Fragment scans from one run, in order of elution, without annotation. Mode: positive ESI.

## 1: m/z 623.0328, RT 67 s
mass/charge, RelativeIntensity
623.038, 100
540.009, 63
258.138, 27
206.820, 27
477.993, 27
129.109, 26
458.167, 26
388.102, 25
159.030, 25
433.224, 24
378.191, 24
560.004, 23
204.084, 22
394.855, 22

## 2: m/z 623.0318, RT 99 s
mass/charge, RelativeIntensity
623.029, 100
620.965, 27
281.223, 26
208.099, 24
188.065, 23
354.931, 23
245.063, 23
414.978, 23
155.079, 22
162.998, 22
325.018, 22
263.909, 22
540.003, 22
324.140, 21

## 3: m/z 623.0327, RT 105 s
mass/charge, RelativeIntensity
623.030, 100
540.009, 99
435.835, 46
227.079, 45
421.018, 43
477.980, 41
393.972, 39
331.211, 39
554.973, 39
226.074, 37
391.005, 36
404.340, 36
446.881, 36
162.042, 35

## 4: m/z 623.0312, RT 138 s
mass/charge, RelativeIntensity
540.004, 100
602.387, 65
415.971, 64
475.528, 64
266.925, 61
221.923, 54
334.861, 54
540.993, 52
440.199, 51
417.050, 50
99.995, 49
558.009, 49
393.972, 45
425.049, 45

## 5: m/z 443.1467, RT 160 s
mass/charge, RelativeIntensity
233.067, 100
234.069, 31
130.035, 11
188.928, 11
340.113, 11
265.018, 10
165.014, 9
216.081, 9
221.929, 9
181.098, 9
252.077, 9
212.884, 9
329.163, 9
257.229, 8

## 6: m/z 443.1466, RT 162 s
mass/charge, RelativeIntensity
233.068, 100
234.071, 35
387.096, 12
141.968, 10
164.073, 9
331.208, 9
156.078, 9
282.902, 9
239.967, 9
132.099, 8
351.081, 8
233.107, 8
372.963, 8
123.118, 8

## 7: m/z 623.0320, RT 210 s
mass/charge, RelativeIntensity
623.035, 100
539.635, 79
205.085, 63
410.971, 62
540.008, 61
266.879, 54
447.209, 44
470.974, 44
466.090, 42
313.197, 41
560.014, 41
321.947, 40
341.232, 40
353.947, 39

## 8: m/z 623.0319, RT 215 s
mass/charge, RelativeIntensity
540.009, 100
475.992, 95
112.052, 89
623.025, 80
423.122, 75
129.102, 74
187.104, 71
329.110, 71
487.230, 71
498.874, 70
530.939, 68
371.249, 67
408.179, 67
189.089, 66

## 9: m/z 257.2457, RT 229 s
mass/charge, RelativeIntensity
209.069, 100
168.067, 32
210.077, 31
181.075, 25
197.070, 21
231.078, 20
157.081, 19
255.081, 18
223.085, 17
148.046, 17
241.052, 17
227.027, 16
194.776, 16
120.082, 15

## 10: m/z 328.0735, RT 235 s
mass/charge, RelativeIntensity
313.050, 100
268.054, 75
328.069, 37
282.065, 32
314.054, 27
235.073, 26
254.039, 25
250.092, 14
267.042, 13
269.051, 13
91.062, 13
270.050, 13
157.994, 12
159.090, 11

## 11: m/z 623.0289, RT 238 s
mass/charge, RelativeIntensity
623.030, 100
540.010, 36
130.064, 35
478.981, 30
173.093, 28
261.101, 27
508.793, 27
319.149, 27
326.209, 27
485.967, 27
211.145, 24
359.237, 24
144.077, 24
573.283, 24

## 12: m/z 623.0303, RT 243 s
mass/charge, RelativeIntensity
415.963, 100
623.029, 97
504.261, 88
127.048, 83
212.099, 77
442.400, 74
456.038, 73
291.934, 72
199.063, 71
190.091, 68
538.011, 68
558.016, 68
540.006, 64
605.308, 64

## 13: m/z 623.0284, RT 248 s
mass/charge, RelativeIntensity
623.030, 100
102.055, 99
307.049, 99
416.839, 97
291.951, 96
129.107, 94
300.932, 89
498.958, 86
260.074, 80
430.221, 80
421.830, 79
451.063, 77
290.940, 73
413.044, 71

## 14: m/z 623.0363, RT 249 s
mass/charge, RelativeIntensity
623.027, 100
344.121, 83
470.336, 73
452.932, 65
377.210, 63
324.073, 59
136.074, 54
496.856, 54
536.951, 53
544.862, 52
507.969, 50
460.195, 47
470.966, 47
458.802, 46

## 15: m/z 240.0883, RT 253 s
mass/charge, RelativeIntensity
194.081, 100
193.076, 31
226.071, 27
179.059, 20
139.988, 16
158.972, 15
97.992, 14
195.084, 14
112.079, 13
172.093, 13
197.071, 13
124.993, 13
173.049, 13
105.034, 12

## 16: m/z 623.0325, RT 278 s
mass/charge, RelativeIntensity
623.033, 100
540.006, 57
316.127, 53
195.048, 52
371.230, 51
172.111, 49
173.096, 48
345.187, 47
594.630, 47
350.027, 46
112.923, 45
251.103, 45
302.119, 45
358.916, 44

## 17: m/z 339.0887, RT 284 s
mass/charge, RelativeIntensity
189.020, 100
207.029, 78
145.029, 42
225.043, 37
208.038, 23
146.026, 15
211.136, 15
243.045, 15
106.068, 14
114.090, 14
120.078, 14
133.104, 14
170.090, 14
207.060, 14

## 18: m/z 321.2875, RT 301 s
mass/charge, RelativeIntensity
233.189, 100
234.190, 32
242.049, 31
195.084, 12
205.102, 11
184.012, 11
182.097, 11
243.057, 11
276.195, 11
217.979, 10
226.941, 10
222.151, 10
119.084, 10
176.053, 9

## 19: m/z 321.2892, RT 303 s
mass/charge, RelativeIntensity
233.188, 100
217.155, 30
234.188, 25
242.049, 17
227.022, 14
271.154, 11
147.070, 10
197.110, 10
121.106, 9
121.068, 9
91.066, 9
156.073, 9
133.074, 9
214.049, 9

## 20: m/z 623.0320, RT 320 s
mass/charge, RelativeIntensity
623.030, 100
321.665, 81
143.115, 80
357.178, 76
189.070, 74
286.135, 72
319.135, 69
353.955, 69
464.829, 68
138.050, 66
234.198, 64
438.212, 62
508.072, 62
541.073, 62

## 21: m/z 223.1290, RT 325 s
mass/charge, RelativeIntensity
179.061, 100
152.050, 18
207.056, 17
197.071, 17
171.063, 15
121.036, 14
134.947, 13
95.049, 10
136.014, 10
109.067, 10
219.028, 9
97.966, 9
180.061, 9
149.092, 8

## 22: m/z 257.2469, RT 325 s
mass/charge, RelativeIntensity
159.066, 100
186.090, 58
214.121, 29
130.066, 27
184.073, 25
172.073, 24
162.052, 24
185.081, 23
158.058, 21
160.071, 19
159.095, 18
200.107, 18
110.058, 15
174.049, 15

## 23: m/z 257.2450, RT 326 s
mass/charge, RelativeIntensity
159.066, 100
186.089, 34
175.066, 28
144.046, 24
242.155, 22
172.074, 20
158.054, 16
177.949, 16
169.109, 15
138.073, 14
118.919, 14
136.920, 14
137.094, 14
176.034, 14

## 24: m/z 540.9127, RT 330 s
mass/charge, RelativeIntensity
354.944, 100
352.947, 73
379.031, 68
381.031, 37
540.914, 36
382.032, 34
353.951, 23
380.038, 22
355.949, 20
153.001, 17
202.952, 17
538.918, 15
210.068, 12
274.033, 10

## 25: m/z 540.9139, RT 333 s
mass/charge, RelativeIntensity
354.944, 100
352.946, 61
540.914, 46
381.029, 42
379.030, 39
153.001, 17
355.945, 15
538.913, 14
210.069, 11
353.951, 10
200.956, 10
382.032, 9
274.025, 8
444.930, 7

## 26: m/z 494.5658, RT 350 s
mass/charge, RelativeIntensity
494.569, 100
132.103, 17
104.109, 15
238.080, 15
236.207, 13
305.088, 13
320.308, 13
105.071, 13
263.019, 13
261.104, 13
240.088, 13
324.184, 12
194.091, 12
294.334, 11

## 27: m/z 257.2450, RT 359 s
mass/charge, RelativeIntensity
159.067, 100
172.074, 50
186.089, 43
162.053, 20
158.059, 20
184.074, 15
173.084, 14
175.059, 12
200.104, 12
116.051, 8
198.093, 7
214.120, 7
130.066, 6
195.117, 6

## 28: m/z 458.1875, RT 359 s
mass/charge, RelativeIntensity
319.191, 100
337.204, 96
338.206, 38
320.196, 30
136.921, 18
437.131, 17
355.213, 15
119.089, 14
264.271, 14
335.189, 13
339.196, 13
291.856, 11
172.941, 11
197.088, 11

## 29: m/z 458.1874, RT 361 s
mass/charge, RelativeIntensity
337.202, 100
319.192, 63
338.206, 25
355.208, 19
264.265, 9
119.088, 7
319.279, 7
339.213, 6
320.195, 6
334.117, 6
315.191, 6
122.046, 6
192.888, 6
355.310, 6

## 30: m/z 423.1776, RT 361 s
mass/charge, RelativeIntensity
142.938, 100
109.104, 15
384.305, 14
211.119, 12
417.794, 11
368.390, 11
292.284, 10
235.111, 10
144.934, 10
184.067, 10
368.252, 10
167.079, 9
341.232, 9
313.198, 9

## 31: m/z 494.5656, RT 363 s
mass/charge, RelativeIntensity
494.563, 100
184.071, 18
357.231, 14
387.229, 13
135.079, 13
150.121, 12
480.143, 11
149.083, 11
136.076, 11
143.119, 11
388.984, 11
187.107, 11
286.973, 11
184.001, 10

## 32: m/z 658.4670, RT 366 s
mass/charge, RelativeIntensity
244.262, 100
245.270, 12
244.233, 11
438.201, 8
458.317, 7
437.200, 7
559.187, 7
142.949, 7
229.154, 7
387.370, 7
573.283, 6
247.134, 6
173.020, 6
246.266, 6

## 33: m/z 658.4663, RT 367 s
mass/charge, RelativeIntensity
244.263, 100
437.191, 15
446.923, 13
230.139, 13
45.042, 13
399.252, 12
514.121, 12
613.272, 11
300.739, 11
217.061, 10
286.101, 10
233.064, 10
246.266, 10
355.974, 10

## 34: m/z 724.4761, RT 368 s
mass/charge, RelativeIntensity
437.195, 100
438.195, 26
184.074, 16
136.081, 12
467.237, 10
361.285, 10
133.085, 9
189.168, 9
525.387, 9
105.073, 9
155.094, 9
471.176, 9
442.145, 8
469.186, 8

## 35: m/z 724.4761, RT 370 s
mass/charge, RelativeIntensity
437.192, 100
438.194, 30
439.199, 11
310.274, 10
313.141, 7
184.074, 6
253.120, 6
228.168, 5
569.130, 5
313.331, 5
134.998, 5
493.048, 5
119.084, 5
510.786, 5

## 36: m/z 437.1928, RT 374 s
mass/charge, RelativeIntensity
437.191, 100
303.118, 17
304.117, 12
225.112, 11
355.209, 11
201.237, 10
196.063, 9
329.239, 9
109.102, 9
327.260, 9
118.086, 8
268.177, 8
164.925, 8
237.020, 8

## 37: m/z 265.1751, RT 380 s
mass/charge, RelativeIntensity
210.090, 100
196.075, 69
159.067, 48
183.065, 47
158.058, 27
211.097, 25
172.073, 15
145.050, 14
184.073, 14
167.071, 13
198.090, 12
145.076, 10
186.096, 9
225.107, 9

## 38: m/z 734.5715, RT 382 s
mass/charge, RelativeIntensity
184.073, 100
437.191, 35
184.112, 18
185.074, 16
285.171, 13
409.148, 12
419.226, 10
424.235, 10
248.129, 10
459.182, 9
136.060, 9
312.114, 9
319.298, 9
479.333, 9

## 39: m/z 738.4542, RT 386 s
mass/charge, RelativeIntensity
437.192, 100
184.073, 38
438.195, 18
439.193, 12
185.071, 7
186.121, 7
324.241, 6
248.153, 5
601.211, 5
380.933, 5
328.374, 5
688.681, 5
736.568, 5
164.017, 4

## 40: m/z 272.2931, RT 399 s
mass/charge, RelativeIntensity
159.066, 100
172.076, 61
173.078, 44
131.082, 35
270.185, 31
185.079, 31
145.055, 30
228.126, 30
105.071, 28
154.935, 26
208.065, 21
171.062, 20
188.909, 20
175.060, 20

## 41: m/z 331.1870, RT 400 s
mass/charge, RelativeIntensity
284.293, 100
118.087, 27
165.029, 18
312.325, 18
261.027, 16
183.040, 16
189.084, 15
212.096, 15
174.052, 14
296.302, 14
230.184, 14
174.942, 14
136.966, 13
261.146, 13

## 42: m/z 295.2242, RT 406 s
mass/charge, RelativeIntensity
159.067, 100
172.075, 51
184.075, 25
185.081, 14
186.086, 12
145.100, 11
173.081, 10
212.105, 9
198.094, 7
136.927, 6
145.055, 5
97.990, 5
138.129, 5
154.944, 5

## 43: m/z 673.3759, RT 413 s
mass/charge, RelativeIntensity
673.376, 100
381.257, 35
184.070, 34
527.317, 19
503.246, 17
315.105, 15
104.126, 9
333.110, 8
365.137, 8
382.261, 7
185.071, 7
161.135, 6
153.124, 6
404.281, 6

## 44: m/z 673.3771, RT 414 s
mass/charge, RelativeIntensity
673.378, 100
381.260, 24
184.072, 17
503.246, 15
315.105, 15
527.317, 13
153.131, 7
129.053, 6
407.186, 5
528.324, 5
154.126, 5
293.301, 5
382.260, 5
242.279, 4

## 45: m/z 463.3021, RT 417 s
mass/charge, RelativeIntensity
463.306, 100
264.258, 16
189.133, 16
140.146, 14
116.017, 14
286.168, 14
377.194, 14
140.082, 13
98.985, 13
392.367, 13
282.922, 13
91.057, 13
369.191, 13
161.006, 12

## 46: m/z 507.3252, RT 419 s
mass/charge, RelativeIntensity
507.328, 100
184.072, 19
341.300, 19
171.133, 16
109.101, 16
153.127, 15
365.301, 14
135.114, 14
210.078, 13
211.082, 13
272.146, 13
319.200, 12
434.039, 11
339.296, 11

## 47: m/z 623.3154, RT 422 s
mass/charge, RelativeIntensity
443.245, 100
283.017, 90
265.007, 87
322.272, 85
623.313, 73
337.208, 71
341.302, 71
439.437, 64
284.312, 58
349.964, 51
321.240, 49
115.088, 49
135.118, 48
177.112, 47

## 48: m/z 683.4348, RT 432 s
mass/charge, RelativeIntensity
683.434, 100
341.299, 17
413.292, 15
464.234, 14
184.074, 14
497.499, 14
371.763, 13
95.083, 12
540.412, 12
375.151, 12
380.270, 12
359.674, 12
361.227, 11
210.120, 11

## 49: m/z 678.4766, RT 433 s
mass/charge, RelativeIntensity
184.072, 100
291.229, 64
133.084, 56
137.133, 35
129.053, 34
247.204, 31
153.126, 30
189.146, 28
275.113, 27
147.080, 26
184.095, 24
177.112, 23
186.076, 22
175.094, 21

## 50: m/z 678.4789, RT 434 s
mass/charge, RelativeIntensity
184.072, 100
133.086, 88
291.231, 74
177.111, 66
209.114, 52
247.201, 44
185.072, 37
335.257, 29
292.234, 29
165.090, 24
171.136, 24
153.129, 24
221.136, 24
121.068, 23

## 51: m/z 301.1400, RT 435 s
mass/charge, RelativeIntensity
154.939, 100
136.932, 80
159.065, 45
228.982, 39
160.072, 37
118.920, 36
192.958, 35
133.099, 32
184.074, 30
136.053, 22
98.976, 22
130.085, 22
93.073, 21
281.200, 20

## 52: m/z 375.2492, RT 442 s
mass/charge, RelativeIntensity
375.247, 100
105.073, 24
207.023, 17
223.113, 16
194.095, 15
359.440, 14
187.134, 14
210.213, 13
315.139, 13
226.214, 13
302.165, 13
193.129, 12
221.092, 12
154.938, 12

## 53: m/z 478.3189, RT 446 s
mass/charge, RelativeIntensity
478.319, 100
121.068, 13
287.148, 10
341.306, 10
409.156, 10
339.294, 10
246.188, 10
194.990, 9
275.162, 9
264.271, 9
155.008, 9
206.123, 9
181.052, 9
364.125, 9

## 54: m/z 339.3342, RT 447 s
mass/charge, RelativeIntensity
339.335, 100
321.325, 18
173.130, 17
157.093, 12
294.319, 11
324.325, 11
184.072, 10
250.174, 10
323.318, 10
147.121, 8
271.085, 8
97.098, 8
107.092, 8
323.168, 8

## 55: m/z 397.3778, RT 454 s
mass/charge, RelativeIntensity
296.329, 100
340.322, 52
129.091, 51
298.309, 35
184.070, 34
163.016, 30
297.333, 28
341.321, 27
147.114, 23
319.190, 21
294.322, 20
337.201, 20
338.202, 19
93.076, 18

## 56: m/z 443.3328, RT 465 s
mass/charge, RelativeIntensity
443.331, 100
264.267, 12
441.405, 9
137.056, 8
441.359, 7
335.214, 7
103.122, 7
421.826, 7
95.085, 6
265.251, 6
132.101, 6
282.170, 6
284.687, 6
207.166, 6

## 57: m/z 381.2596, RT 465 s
mass/charge, RelativeIntensity
379.308, 100
337.200, 23
184.077, 19
125.002, 15
307.189, 14
100.080, 14
366.380, 14
124.088, 13
135.102, 13
204.951, 13
57.054, 13
117.071, 12
119.087, 12
206.182, 12

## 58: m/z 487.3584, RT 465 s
mass/charge, RelativeIntensity
487.361, 100
360.198, 22
215.080, 18
160.110, 17
215.056, 17
430.254, 17
448.386, 16
449.338, 15
143.062, 15
270.277, 15
438.382, 14
191.101, 14
252.168, 14
277.170, 13

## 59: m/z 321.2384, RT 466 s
mass/charge, RelativeIntensity
91.056, 100
235.105, 73
237.106, 66
161.072, 64
135.119, 63
235.077, 60
131.057, 59
228.985, 59
120.045, 58
123.088, 58
194.992, 57
211.064, 56
244.025, 55
168.064, 54

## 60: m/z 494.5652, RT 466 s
mass/charge, RelativeIntensity
494.565, 100
296.332, 5
271.312, 4
184.072, 4
130.103, 4
225.184, 4
385.818, 4
270.312, 4
363.166, 4
142.948, 4
158.076, 4
256.260, 4
201.108, 3
185.157, 3

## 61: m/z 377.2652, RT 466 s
mass/charge, RelativeIntensity
184.074, 100
359.340, 52
99.083, 46
210.968, 46
133.081, 45
125.000, 44
136.931, 42
140.150, 39
243.044, 38
137.066, 37
99.043, 37
296.230, 36
109.096, 36
232.070, 36

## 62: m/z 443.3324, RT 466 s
mass/charge, RelativeIntensity
443.333, 100
264.264, 11
147.058, 11
235.136, 11
401.388, 10
440.658, 10
174.052, 10
151.146, 9
213.230, 9
169.930, 9
130.050, 8
132.083, 8
295.195, 8
252.181, 8

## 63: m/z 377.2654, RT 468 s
mass/charge, RelativeIntensity
359.341, 100
132.099, 77
329.171, 77
217.196, 76
194.100, 68
270.323, 67
337.194, 65
311.198, 64
334.238, 64
131.086, 62
187.134, 62
157.096, 61
230.097, 59
279.127, 59

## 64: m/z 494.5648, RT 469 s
mass/charge, RelativeIntensity
494.565, 100
118.084, 3
138.050, 3
239.038, 3
140.070, 3
271.321, 3
354.332, 3
388.368, 3
322.346, 3
125.062, 3
197.130, 3
226.014, 3
120.080, 3
409.224, 3

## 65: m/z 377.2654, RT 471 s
mass/charge, RelativeIntensity
121.065, 100
182.082, 75
136.926, 64
147.121, 58
149.105, 52
359.344, 50
361.333, 49
105.069, 46
153.123, 40
109.101, 39
222.104, 39
191.114, 38
331.226, 38
141.011, 37

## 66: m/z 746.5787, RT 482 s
mass/charge, RelativeIntensity
184.072, 100
603.535, 21
605.547, 19
606.555, 9
185.073, 7
604.535, 4

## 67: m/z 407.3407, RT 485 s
mass/charge, RelativeIntensity
184.072, 100
264.267, 64
405.332, 16
331.218, 14
185.075, 14
337.206, 12
125.000, 11
208.122, 11
166.070, 10
351.227, 10
240.035, 10
405.287, 10
363.336, 10
123.115, 9

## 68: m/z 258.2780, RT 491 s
mass/charge, RelativeIntensity
175.063, 100
188.069, 38
147.067, 28
189.078, 27
146.060, 18
162.060, 18
204.097, 15
176.065, 14
214.122, 14
116.105, 14
188.124, 14
150.089, 13
186.018, 13
148.080, 12

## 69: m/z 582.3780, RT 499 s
mass/charge, RelativeIntensity
397.367, 100
286.309, 65
173.020, 29
228.227, 26
410.360, 25
168.005, 22
265.151, 21
212.087, 20
97.098, 20
411.364, 20
337.206, 19
106.048, 18
155.011, 16
398.373, 15

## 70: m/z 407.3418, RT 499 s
mass/charge, RelativeIntensity
407.343, 100
184.072, 43
264.266, 35
265.267, 16
337.207, 12
405.292, 8
367.273, 8
239.118, 7
376.789, 7
335.145, 6
340.223, 6
390.255, 6
171.145, 6
110.033, 6

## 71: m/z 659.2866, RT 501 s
mass/charge, RelativeIntensity
659.289, 100
119.086, 44
502.502, 25
264.261, 24
184.074, 24
263.126, 19
337.206, 16
301.143, 15
379.774, 13
323.190, 13
521.505, 13
450.325, 11
618.640, 11
97.034, 10

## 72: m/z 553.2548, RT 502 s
mass/charge, RelativeIntensity
553.253, 100
211.085, 36
286.310, 13
212.092, 8
149.049, 7
216.066, 7
409.371, 7
332.211, 5
133.067, 5
400.222, 5
129.102, 5
223.065, 5
291.059, 5
313.219, 5

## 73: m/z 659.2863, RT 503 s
mass/charge, RelativeIntensity
659.285, 100
264.265, 44
119.087, 25
520.504, 19
294.187, 16
643.523, 15
334.185, 13
656.432, 12
279.170, 12
383.293, 12
399.776, 12
130.089, 12
369.229, 12
521.516, 12

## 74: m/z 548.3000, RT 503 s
mass/charge, RelativeIntensity
119.086, 100
263.123, 31
211.085, 27
409.364, 22
120.088, 21
184.071, 17
410.377, 12
133.065, 11
338.216, 10
264.263, 10
378.378, 10
276.234, 9
261.109, 8
461.343, 8

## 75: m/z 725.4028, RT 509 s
mass/charge, RelativeIntensity
184.071, 100
337.269, 33
120.963, 26
392.293, 22
666.481, 22
722.567, 21
390.277, 21
185.076, 20
361.283, 19
585.522, 18
338.274, 17
543.492, 17
264.278, 17
146.982, 17

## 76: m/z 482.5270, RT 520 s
mass/charge, RelativeIntensity
482.529, 100
254.283, 22
184.072, 17
480.543, 17
258.276, 16
312.324, 16
286.310, 15
177.144, 15
236.094, 15
464.509, 13
121.062, 12
340.366, 12
388.329, 12
285.278, 12

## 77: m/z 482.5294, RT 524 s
mass/charge, RelativeIntensity
482.530, 100
254.284, 41
464.523, 37
480.547, 34
258.276, 25
199.052, 25
212.092, 24
465.523, 23
382.367, 23
135.116, 22
480.374, 22
312.322, 21
109.100, 20
183.091, 20

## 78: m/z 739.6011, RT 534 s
mass/charge, RelativeIntensity
184.072, 100
185.076, 21
682.476, 13
381.297, 12
186.078, 8
681.486, 6
494.565, 6
683.495, 5
94.074, 4
381.333, 4

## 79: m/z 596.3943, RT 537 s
mass/charge, RelativeIntensity
411.380, 100
286.307, 35
155.010, 33
412.386, 33
424.367, 30
123.114, 26
125.128, 21
147.116, 17
388.231, 17
301.132, 16
271.121, 16
484.282, 16
192.141, 15
311.300, 15

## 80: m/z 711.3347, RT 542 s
mass/charge, RelativeIntensity
184.070, 100
185.075, 23
567.573, 19
496.564, 16
122.094, 16
183.853, 16
287.310, 16
191.131, 15
264.271, 14
286.305, 14
568.553, 13
138.055, 13
186.075, 12
397.352, 12

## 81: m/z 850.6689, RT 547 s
mass/charge, RelativeIntensity
184.071, 100
494.567, 43
185.080, 20
795.596, 20
850.657, 17
495.569, 15
789.586, 15
575.502, 14
848.642, 12
643.625, 12
126.051, 11
127.172, 11
229.136, 11
508.529, 11

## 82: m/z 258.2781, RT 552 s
mass/charge, RelativeIntensity
175.062, 100
189.075, 20
188.070, 19
176.065, 15
146.059, 14
147.067, 8
130.064, 6
186.057, 6
148.070, 5
92.057, 4
45.908, 4

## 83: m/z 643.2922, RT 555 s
mass/charge, RelativeIntensity
643.293, 100
251.141, 7
511.191, 6
125.071, 6
640.477, 5
271.324, 5
510.194, 5
135.119, 5
341.298, 5
287.306, 5
300.260, 5
641.302, 5
329.257, 5
413.009, 5

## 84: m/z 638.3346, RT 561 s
mass/charge, RelativeIntensity
509.185, 100
335.177, 55
621.313, 39
565.245, 30
271.201, 28
279.110, 26
510.191, 24
264.264, 21
453.116, 19
165.112, 18
166.099, 17
272.206, 16
223.051, 16
124.088, 15

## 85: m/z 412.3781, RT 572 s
mass/charge, RelativeIntensity
410.472, 100
132.102, 51
109.100, 34
301.142, 25
133.103, 22
227.208, 14
112.082, 14
245.075, 13
136.065, 13
122.108, 12
296.329, 12
330.279, 12
182.156, 12
107.088, 11

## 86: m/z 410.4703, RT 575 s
mass/charge, RelativeIntensity
410.471, 100
184.073, 41
270.317, 15
174.054, 13
264.268, 12
186.225, 12
265.270, 11
119.115, 11
268.316, 9
109.107, 9
285.248, 8
158.061, 8
159.193, 8
365.351, 8

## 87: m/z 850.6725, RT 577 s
mass/charge, RelativeIntensity
184.072, 100
850.673, 24
494.561, 22
495.569, 18
185.076, 15
782.571, 14
164.010, 13
510.559, 12
184.144, 11
506.491, 10
185.106, 10
794.603, 9
410.473, 9
244.168, 9

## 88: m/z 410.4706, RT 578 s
mass/charge, RelativeIntensity
410.471, 100
184.073, 10
242.282, 6
336.358, 6
408.368, 5
264.265, 5
254.253, 4
161.071, 4
174.051, 4
175.150, 4
158.204, 4
242.122, 3
267.289, 3
373.344, 3

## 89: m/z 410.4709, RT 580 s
mass/charge, RelativeIntensity
410.471, 100
184.072, 11
214.254, 7
264.270, 5
408.358, 5
242.286, 4
265.272, 3
132.103, 3
119.084, 3
150.133, 3
212.099, 3
393.379, 3
114.096, 3
275.274, 3

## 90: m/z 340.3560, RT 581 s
mass/charge, RelativeIntensity
340.356, 100
159.087, 5
284.291, 4
171.089, 4
158.085, 3
256.114, 3
95.089, 3
279.245, 3
264.267, 3
165.050, 3
163.151, 3
238.077, 3
156.138, 3
125.100, 3

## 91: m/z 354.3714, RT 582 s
mass/charge, RelativeIntensity
184.072, 100
264.266, 59
354.370, 28
185.074, 25
125.001, 24
265.275, 20
100.074, 15
166.058, 14
284.292, 14
206.917, 9
136.072, 9
98.984, 9
109.105, 8
189.072, 8

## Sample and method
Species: Homo sapiens
MS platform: maXis
Run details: material: cystic fibrosis sputum; dose: pH 8; clinical group: cystic fibrosis; treatment: culture in medium at set pH
Project: WinCF pH Experiment Dec 2015
